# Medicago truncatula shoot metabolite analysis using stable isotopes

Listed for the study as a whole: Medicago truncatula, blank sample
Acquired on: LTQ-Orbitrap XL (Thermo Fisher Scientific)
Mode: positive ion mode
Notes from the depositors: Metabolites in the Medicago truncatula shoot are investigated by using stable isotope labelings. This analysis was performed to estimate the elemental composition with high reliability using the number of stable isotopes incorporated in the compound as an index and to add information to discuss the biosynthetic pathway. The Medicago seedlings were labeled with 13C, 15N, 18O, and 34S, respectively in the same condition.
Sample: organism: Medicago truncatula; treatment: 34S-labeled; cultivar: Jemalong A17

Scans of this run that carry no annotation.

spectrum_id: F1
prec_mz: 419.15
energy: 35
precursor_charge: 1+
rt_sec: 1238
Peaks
363.19[1.00], 243.21[0.31], 187.20[0.06], 285.19[0.05], 345.26[0.03]
401.20[0.02], 327.17[0.02], 373.22[0.02]
//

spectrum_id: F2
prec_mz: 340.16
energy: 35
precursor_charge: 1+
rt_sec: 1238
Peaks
304.89[1.00], 231.02[0.35], 287.06[0.21], 249.01[0.14], 316.18[0.05]
104.98[0.05], 127.06[0.05]
//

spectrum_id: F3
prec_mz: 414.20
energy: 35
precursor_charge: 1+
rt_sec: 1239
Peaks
379.16[1.00], 323.15[0.30], 340.99[0.20], 396.70[0.18], 371.27[0.07]
340.28[0.05], 368.17[0.02]
//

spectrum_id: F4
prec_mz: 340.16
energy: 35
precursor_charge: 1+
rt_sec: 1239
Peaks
304.94[1.00], 231.02[0.37], 287.10[0.20], 249.17[0.15], 316.24[0.07]
105.02[0.05], 127.06[0.04], 248.43[0.03]
//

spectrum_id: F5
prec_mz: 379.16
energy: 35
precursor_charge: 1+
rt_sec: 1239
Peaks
305.14[1.00], 351.12[0.07], 361.15[0.06], 189.07[0.05], 287.08[0.05]
129.00[0.05], 171.09[0.05], 215.08[0.03], 147.15[0.03], 269.12[0.03]
213.00[0.02], 231.09[0.02]
//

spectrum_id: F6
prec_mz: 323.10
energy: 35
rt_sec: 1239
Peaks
305.12[1.00], 295.20[0.10], 189.09[0.06], 147.06[0.04], 171.04[0.04]
287.22[0.03], 129.02[0.03], 233.02[0.03], 215.10[0.03], 269.18[0.02]
//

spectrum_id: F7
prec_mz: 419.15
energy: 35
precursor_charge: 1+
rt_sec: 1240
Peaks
363.25[1.00], 243.20[0.27], 187.18[0.05], 285.30[0.05], 401.23[0.04]
345.19[0.04], 383.18[0.03], 373.07[0.02]
//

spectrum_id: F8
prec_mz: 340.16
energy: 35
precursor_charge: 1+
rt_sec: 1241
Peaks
304.96[1.00], 231.03[0.28], 287.05[0.18], 316.31[0.13], 249.15[0.11]
305.99[0.05], 126.96[0.04], 105.07[0.04], 322.36[0.04], 321.31[0.03]
177.08[0.03], 323.24[0.02], 248.44[0.02]
//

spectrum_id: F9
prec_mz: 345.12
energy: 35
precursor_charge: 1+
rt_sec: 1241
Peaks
206.10[1.00], 301.20[0.50], 313.27[0.13], 327.17[0.13], 140.05[0.09]
271.19[0.05], 204.11[0.05], 215.17[0.03], 259.20[0.03]
//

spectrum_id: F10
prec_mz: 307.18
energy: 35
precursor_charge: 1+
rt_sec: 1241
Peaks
289.12[1.00], 144.98[0.38], 109.16[0.14], 286.52[0.07], 127.09[0.06]
260.96[0.06], 298.14[0.05], 275.22[0.04], 291.55[0.04], 235.09[0.04]
271.00[0.04], 264.14[0.04], 292.27[0.03], 247.14[0.03], 243.03[0.03]
290.30[0.03], 262.31[0.02], 293.24[0.02], 263.38[0.02], 279.10[0.02]
276.15[0.02], 267.20[0.02]
//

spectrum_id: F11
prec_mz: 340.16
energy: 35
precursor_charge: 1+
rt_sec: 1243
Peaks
304.93[1.00], 231.05[0.30], 287.06[0.19], 249.11[0.11], 316.15[0.09]
305.97[0.05], 127.11[0.04], 105.01[0.04], 177.11[0.03], 321.30[0.03]
248.34[0.03], 316.87[0.03], 322.31[0.03], 323.11[0.02]
//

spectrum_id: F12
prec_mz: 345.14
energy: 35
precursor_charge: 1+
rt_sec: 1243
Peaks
206.13[1.00], 301.12[0.18], 313.28[0.14], 140.03[0.10], 204.22[0.07]
327.23[0.07]
//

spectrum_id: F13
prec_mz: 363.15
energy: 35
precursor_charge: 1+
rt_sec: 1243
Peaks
345.17[1.00], 331.10[0.22], 353.84[0.10], 346.53[0.04], 319.29[0.03]
353.10[0.02]
//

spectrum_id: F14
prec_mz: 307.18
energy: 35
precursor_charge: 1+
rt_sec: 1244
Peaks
289.16[1.00], 145.03[0.24], 109.02[0.11], 261.17[0.11], 286.71[0.07]
297.92[0.07], 127.13[0.06], 271.20[0.06], 243.07[0.05], 292.21[0.05]
275.24[0.05], 264.18[0.05], 257.28[0.05], 267.24[0.04], 266.14[0.04]
265.37[0.04], 279.34[0.04], 295.17[0.04], 263.24[0.04], 144.01[0.04]
246.94[0.03], 250.24[0.03]
//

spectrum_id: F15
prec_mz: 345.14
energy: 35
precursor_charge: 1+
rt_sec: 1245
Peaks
206.13[1.00], 313.20[0.13], 301.28[0.09], 140.09[0.09], 207.14[0.08]
204.12[0.06], 327.30[0.05]
//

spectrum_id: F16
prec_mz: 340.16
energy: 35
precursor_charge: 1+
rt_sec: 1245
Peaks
304.93[1.00], 231.06[0.31], 287.12[0.19], 249.03[0.13], 316.09[0.04]
126.97[0.04], 105.06[0.03]
//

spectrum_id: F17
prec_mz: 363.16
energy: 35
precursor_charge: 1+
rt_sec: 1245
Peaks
345.15[1.00], 331.13[0.21], 353.53[0.11], 354.28[0.02]
//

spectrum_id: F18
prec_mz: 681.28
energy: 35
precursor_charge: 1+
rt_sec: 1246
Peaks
663.22[1.00], 645.17[0.46], 337.14[0.15], 319.21[0.13], 631.11[0.10]
301.30[0.09], 649.38[0.03], 259.24[0.03]
//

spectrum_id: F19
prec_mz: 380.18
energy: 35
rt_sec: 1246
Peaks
362.90[1.00], 215.17[0.05], 345.24[0.04], 305.13[0.04], 187.11[0.03]
306.13[0.03], 370.90[0.03], 361.25[0.02], 363.92[0.02]
//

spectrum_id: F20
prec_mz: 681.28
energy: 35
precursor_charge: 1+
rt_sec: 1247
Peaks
663.29[1.00], 645.29[0.52], 337.06[0.17], 319.18[0.15], 631.10[0.13]
301.24[0.10], 644.66[0.06], 259.19[0.03], 649.20[0.03], 345.12[0.02]
//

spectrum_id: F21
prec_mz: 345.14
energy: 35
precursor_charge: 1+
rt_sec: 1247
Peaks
206.09[1.00], 313.18[0.13], 140.04[0.10], 301.25[0.10], 204.13[0.07]
327.21[0.05]
//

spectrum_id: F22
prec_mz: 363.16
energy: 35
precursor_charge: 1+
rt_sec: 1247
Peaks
345.12[1.00], 331.17[0.21], 353.81[0.13], 346.99[0.02]
//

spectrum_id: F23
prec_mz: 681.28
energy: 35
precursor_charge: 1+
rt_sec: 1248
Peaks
663.29[1.00], 645.27[0.44], 337.09[0.18], 319.19[0.16], 631.11[0.10]
301.18[0.10], 644.67[0.06], 649.19[0.05], 664.24[0.03], 259.23[0.02]
//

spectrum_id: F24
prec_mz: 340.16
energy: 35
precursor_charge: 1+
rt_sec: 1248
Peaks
304.94[1.00], 230.96[0.33], 287.06[0.19], 249.03[0.12], 127.00[0.05]
104.97[0.04], 322.22[0.03], 248.34[0.03], 316.27[0.03]
//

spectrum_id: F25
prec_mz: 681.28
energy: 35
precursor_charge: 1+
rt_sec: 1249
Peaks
663.23[1.00], 645.19[0.55], 337.13[0.16], 319.22[0.16], 631.07[0.13]
301.17[0.10], 664.25[0.04], 259.21[0.03], 646.18[0.02], 649.30[0.02]
//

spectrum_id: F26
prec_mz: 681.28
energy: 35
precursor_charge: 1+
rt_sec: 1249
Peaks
663.24[1.00], 645.20[0.52], 337.20[0.16], 319.25[0.14], 631.14[0.10]
301.23[0.09], 649.23[0.04], 259.25[0.02]
//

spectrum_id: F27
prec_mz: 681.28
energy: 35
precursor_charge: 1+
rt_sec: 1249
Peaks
665.12[1.00], 647.24[0.40], 646.43[0.12], 651.36[0.11], 633.15[0.10]
338.17[0.10], 319.28[0.08], 337.10[0.07], 321.32[0.06], 320.26[0.06]
339.22[0.05], 302.28[0.05], 301.22[0.05], 595.31[0.04], 663.52[0.04]
303.34[0.03], 259.15[0.02], 347.15[0.02]
//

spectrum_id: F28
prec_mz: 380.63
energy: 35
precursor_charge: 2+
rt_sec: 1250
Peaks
360.08[1.00], 368.91[0.55], 351.17[0.11], 368.28[0.06], 363.01[0.05]
//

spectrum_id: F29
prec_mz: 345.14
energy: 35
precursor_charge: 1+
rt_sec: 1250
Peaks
206.14[1.00], 313.28[0.13], 301.22[0.12], 140.08[0.10], 204.18[0.06]
327.18[0.06]
//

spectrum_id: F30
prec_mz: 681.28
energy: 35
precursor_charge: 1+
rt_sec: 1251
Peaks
663.31[1.00], 645.28[0.54], 337.15[0.17], 319.16[0.15], 631.14[0.11]
301.24[0.10], 644.67[0.07], 664.31[0.04], 259.23[0.03], 646.32[0.03]
345.07[0.02], 649.34[0.02]
//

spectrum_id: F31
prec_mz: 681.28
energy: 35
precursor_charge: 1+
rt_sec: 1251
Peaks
663.23[1.00], 645.20[0.50], 337.16[0.16], 319.25[0.15], 631.11[0.11]
301.23[0.09], 649.22[0.04], 259.20[0.02], 664.17[0.02]
//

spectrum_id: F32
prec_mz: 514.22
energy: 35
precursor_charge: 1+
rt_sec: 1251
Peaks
482.21[1.00], 496.27[0.05]
//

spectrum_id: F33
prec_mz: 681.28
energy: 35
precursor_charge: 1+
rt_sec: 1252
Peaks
665.25[1.00], 647.23[0.56], 651.35[0.17], 633.09[0.16], 664.47[0.14]
320.33[0.14], 338.18[0.14], 301.29[0.12], 302.24[0.11], 646.30[0.11]
337.23[0.10], 512.31[0.10], 319.20[0.09], 339.14[0.07], 321.36[0.06]
303.36[0.06], 347.17[0.04], 645.15[0.04], 663.46[0.03], 259.23[0.03]
526.36[0.03], 639.15[0.03]
//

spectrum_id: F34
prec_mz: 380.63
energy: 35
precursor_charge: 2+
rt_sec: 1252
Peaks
360.14[1.00], 368.86[0.60], 351.15[0.10], 363.05[0.04], 370.42[0.03]
362.18[0.03], 380.43[0.03]
//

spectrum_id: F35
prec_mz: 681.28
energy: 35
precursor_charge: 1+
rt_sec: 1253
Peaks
663.28[1.00], 645.19[0.63], 337.13[0.17], 319.27[0.16], 631.09[0.13]
301.20[0.10], 664.25[0.04], 649.25[0.03], 345.09[0.02], 259.23[0.02]
//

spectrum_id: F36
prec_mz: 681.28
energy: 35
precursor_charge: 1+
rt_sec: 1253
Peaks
664.23[1.00], 646.34[0.49], 337.02[0.15], 319.21[0.11], 338.24[0.09]
320.30[0.09], 632.22[0.09], 301.22[0.08], 302.24[0.07], 650.37[0.06]
645.58[0.06], 259.15[0.02]
//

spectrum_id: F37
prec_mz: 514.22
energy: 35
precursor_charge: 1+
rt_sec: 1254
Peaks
482.25[1.00], 496.32[0.03]
//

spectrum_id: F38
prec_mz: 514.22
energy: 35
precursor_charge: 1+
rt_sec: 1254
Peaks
482.22[1.00], 483.20[0.50], 496.26[0.04], 497.26[0.03], 353.22[0.02]
//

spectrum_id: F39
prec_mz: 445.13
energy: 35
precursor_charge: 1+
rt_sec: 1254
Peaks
353.10[1.00], 177.07[0.92], 427.17[0.66], 268.98[0.56], 335.08[0.21]
401.24[0.15], 426.43[0.13], 435.83[0.09], 145.02[0.05], 428.40[0.05]
409.35[0.04], 400.49[0.04], 359.19[0.03], 372.72[0.02], 197.28[0.02]
//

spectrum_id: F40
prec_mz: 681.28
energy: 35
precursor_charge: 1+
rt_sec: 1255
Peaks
663.31[1.00], 645.20[0.67], 337.16[0.23], 319.22[0.22], 662.71[0.17]
631.05[0.15], 301.29[0.12], 664.36[0.08], 644.59[0.07], 649.22[0.05]
646.32[0.04], 524.38[0.04], 259.21[0.04], 519.19[0.03], 345.06[0.02]
//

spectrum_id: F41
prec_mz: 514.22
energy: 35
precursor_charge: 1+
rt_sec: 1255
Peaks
482.14[1.00], 496.37[0.05], 469.30[0.03], 353.17[0.02]
//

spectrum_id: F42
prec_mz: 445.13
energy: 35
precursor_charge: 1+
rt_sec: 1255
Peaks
353.12[1.00], 177.13[0.88], 427.10[0.69], 269.04[0.61], 335.15[0.16]
426.49[0.11], 401.36[0.08], 145.01[0.06], 436.40[0.04], 409.22[0.04]
400.62[0.02], 429.12[0.02], 413.32[0.02]
//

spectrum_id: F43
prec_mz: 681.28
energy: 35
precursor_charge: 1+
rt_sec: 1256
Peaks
664.26[1.00], 646.10[0.67], 663.56[0.20], 337.14[0.19], 632.15[0.18]
320.25[0.18], 319.18[0.15], 301.14[0.12], 338.20[0.11], 302.21[0.11]
650.32[0.09], 525.30[0.07], 259.12[0.04], 649.63[0.04], 346.18[0.03]
260.30[0.03], 631.01[0.02], 524.23[0.02], 527.13[0.02], 313.17[0.02]
345.15[0.02]
//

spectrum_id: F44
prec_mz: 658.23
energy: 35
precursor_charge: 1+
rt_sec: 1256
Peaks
355.20[1.00], 622.60[0.77], 592.82[0.73], 640.42[0.25], 639.68[0.19]
446.94[0.19], 592.11[0.19], 626.26[0.18], 621.57[0.18], 625.08[0.09]
200.90[0.08], 337.29[0.07], 614.26[0.07], 613.30[0.07], 496.60[0.07]
535.08[0.06], 287.14[0.06], 534.43[0.06], 517.19[0.06], 520.23[0.06]
605.11[0.05], 649.39[0.05]
//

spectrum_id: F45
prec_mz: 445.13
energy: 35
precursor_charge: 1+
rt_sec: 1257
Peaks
353.10[1.00], 177.08[0.80], 268.93[0.61], 426.94[0.61], 335.17[0.18]
426.31[0.09], 145.11[0.04], 401.32[0.03], 409.22[0.02], 399.35[0.02]
425.26[0.02]
//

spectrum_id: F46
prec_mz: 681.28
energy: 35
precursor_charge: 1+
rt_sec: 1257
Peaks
663.30[1.00], 645.19[0.71], 337.16[0.27], 319.19[0.25], 630.99[0.19]
301.23[0.17], 662.67[0.17], 524.30[0.11], 649.33[0.10], 644.57[0.07]
259.31[0.04], 345.18[0.03]
//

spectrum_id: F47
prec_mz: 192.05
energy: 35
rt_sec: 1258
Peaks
174.03[1.00], 146.01[0.06]
//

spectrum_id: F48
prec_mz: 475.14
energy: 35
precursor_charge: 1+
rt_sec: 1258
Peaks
207.07[1.00], 383.11[0.43], 457.18[0.42], 431.34[0.32], 298.95[0.30]
456.44[0.24], 175.18[0.20], 191.16[0.09], 439.23[0.08], 429.31[0.07]
458.44[0.04], 365.20[0.04], 430.43[0.04], 443.17[0.04], 313.36[0.03]
425.27[0.03], 421.17[0.03], 389.13[0.03], 466.01[0.03], 147.15[0.02]
373.13[0.02], 208.08[0.02]
//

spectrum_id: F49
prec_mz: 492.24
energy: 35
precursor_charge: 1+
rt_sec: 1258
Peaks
474.32[1.00], 175.25[0.89], 207.10[0.80], 298.98[0.59], 457.16[0.45]
473.63[0.41], 474.96[0.37], 209.21[0.33], 191.17[0.29], 456.50[0.27]
482.95[0.19], 248.97[0.19], 439.23[0.17], 448.31[0.17], 421.21[0.16]
460.15[0.14], 464.30[0.11], 227.20[0.11], 438.47[0.10], 208.12[0.10]
311.19[0.10], 298.33[0.09]
//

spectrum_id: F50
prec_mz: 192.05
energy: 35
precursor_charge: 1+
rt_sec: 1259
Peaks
173.98[1.00], 146.02[0.07], 175.04[0.06]
//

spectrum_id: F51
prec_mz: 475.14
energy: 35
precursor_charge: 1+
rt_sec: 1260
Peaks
207.06[1.00], 457.16[0.52], 383.16[0.48], 175.10[0.39], 431.30[0.39]
456.35[0.35], 299.05[0.30], 439.09[0.23], 191.13[0.16], 458.21[0.10]
429.17[0.09], 421.23[0.08], 430.49[0.07], 365.21[0.07], 443.43[0.07]
442.61[0.06], 466.40[0.05], 425.15[0.05], 209.15[0.05], 363.23[0.05]
452.26[0.04], 173.28[0.04]
//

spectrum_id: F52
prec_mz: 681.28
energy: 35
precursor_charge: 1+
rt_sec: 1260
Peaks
663.29[1.00], 645.21[0.91], 337.14[0.36], 319.22[0.34], 301.29[0.22]
631.18[0.21], 662.58[0.13], 649.19[0.12], 644.58[0.12], 524.37[0.10]
259.19[0.06], 345.06[0.05], 630.38[0.03], 313.23[0.03]
//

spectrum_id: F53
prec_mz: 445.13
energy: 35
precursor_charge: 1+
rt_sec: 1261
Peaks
427.04[1.00], 353.28[0.60], 401.25[0.55], 177.14[0.47], 269.08[0.41]
335.16[0.14], 359.18[0.11], 428.30[0.10], 400.43[0.10], 399.01[0.09]
352.58[0.06], 413.10[0.06], 435.27[0.06], 265.04[0.05], 416.74[0.05]
298.88[0.05], 409.37[0.04], 283.24[0.04], 282.44[0.04], 317.33[0.04]
436.93[0.04], 415.25[0.04]
//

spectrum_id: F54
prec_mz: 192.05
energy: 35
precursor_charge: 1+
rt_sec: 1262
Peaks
174.07[1.00], 146.04[0.06]
//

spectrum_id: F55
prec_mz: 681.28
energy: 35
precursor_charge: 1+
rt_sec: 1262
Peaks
645.15[1.00], 663.19[0.84], 337.14[0.36], 319.21[0.31], 631.12[0.24]
301.30[0.21], 649.17[0.13], 662.56[0.11], 524.32[0.08], 259.24[0.06]
345.13[0.05], 313.29[0.03], 664.03[0.02]
//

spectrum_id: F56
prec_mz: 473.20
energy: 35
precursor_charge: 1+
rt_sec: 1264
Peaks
207.01[1.00], 454.69[0.94], 249.12[0.21], 137.19[0.20], 453.77[0.11]
231.01[0.06], 436.87[0.05], 225.21[0.05], 429.26[0.04], 427.29[0.04]
189.27[0.03], 452.99[0.03], 149.22[0.03]
//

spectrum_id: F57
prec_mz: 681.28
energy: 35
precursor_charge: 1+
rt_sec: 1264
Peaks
645.19[1.00], 663.12[0.96], 337.10[0.35], 319.20[0.33], 301.17[0.22]
631.22[0.22], 649.28[0.14], 524.12[0.08], 259.26[0.07], 345.07[0.04]
512.16[0.04], 630.60[0.03], 313.27[0.03], 255.25[0.02]
//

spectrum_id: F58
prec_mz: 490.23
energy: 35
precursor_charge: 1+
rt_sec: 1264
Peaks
472.25[1.00], 473.12[0.56], 446.28[0.25], 458.21[0.25], 306.36[0.25]
480.94[0.22], 471.21[0.19], 427.19[0.18], 445.42[0.18], 454.16[0.16]
429.25[0.15], 328.26[0.11], 404.15[0.11], 327.34[0.11], 333.20[0.10]
224.97[0.09], 242.25[0.09], 452.92[0.09], 385.50[0.08], 430.22[0.08]
460.14[0.08], 455.35[0.08]
//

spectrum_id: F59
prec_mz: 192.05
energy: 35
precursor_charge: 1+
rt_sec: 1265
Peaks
174.04[1.00], 146.05[0.06]
//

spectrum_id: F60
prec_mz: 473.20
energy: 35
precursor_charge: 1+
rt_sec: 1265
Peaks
456.08[1.00], 430.17[0.50], 457.23[0.28], 442.30[0.26], 401.13[0.21]
312.31[0.20], 294.44[0.18], 438.24[0.17], 208.25[0.17], 458.32[0.16]
464.93[0.16], 224.95[0.15], 428.33[0.14], 411.09[0.13], 393.36[0.13]
402.28[0.13], 425.76[0.12], 207.32[0.12], 429.23[0.12], 444.44[0.11]
412.65[0.11], 431.13[0.10]
//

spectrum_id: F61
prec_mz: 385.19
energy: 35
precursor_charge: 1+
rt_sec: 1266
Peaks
223.19[1.00], 205.25[0.03], 367.21[0.02]
//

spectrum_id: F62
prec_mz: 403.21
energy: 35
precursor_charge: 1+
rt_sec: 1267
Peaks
385.23[1.00], 386.18[0.30], 368.26[0.27], 367.24[0.23], 349.21[0.10]
322.20[0.06], 359.23[0.05], 339.99[0.04], 350.23[0.04], 133.13[0.04]
341.25[0.04], 253.32[0.02], 235.19[0.02]
//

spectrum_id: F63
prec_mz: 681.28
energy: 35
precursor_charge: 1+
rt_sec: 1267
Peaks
663.18[1.00], 645.17[0.42], 631.32[0.19], 649.14[0.18], 337.19[0.16]
319.25[0.16], 524.16[0.14], 512.11[0.12], 301.29[0.10], 480.28[0.05]
637.17[0.05], 630.65[0.04], 259.24[0.03], 313.22[0.02], 619.30[0.02]
//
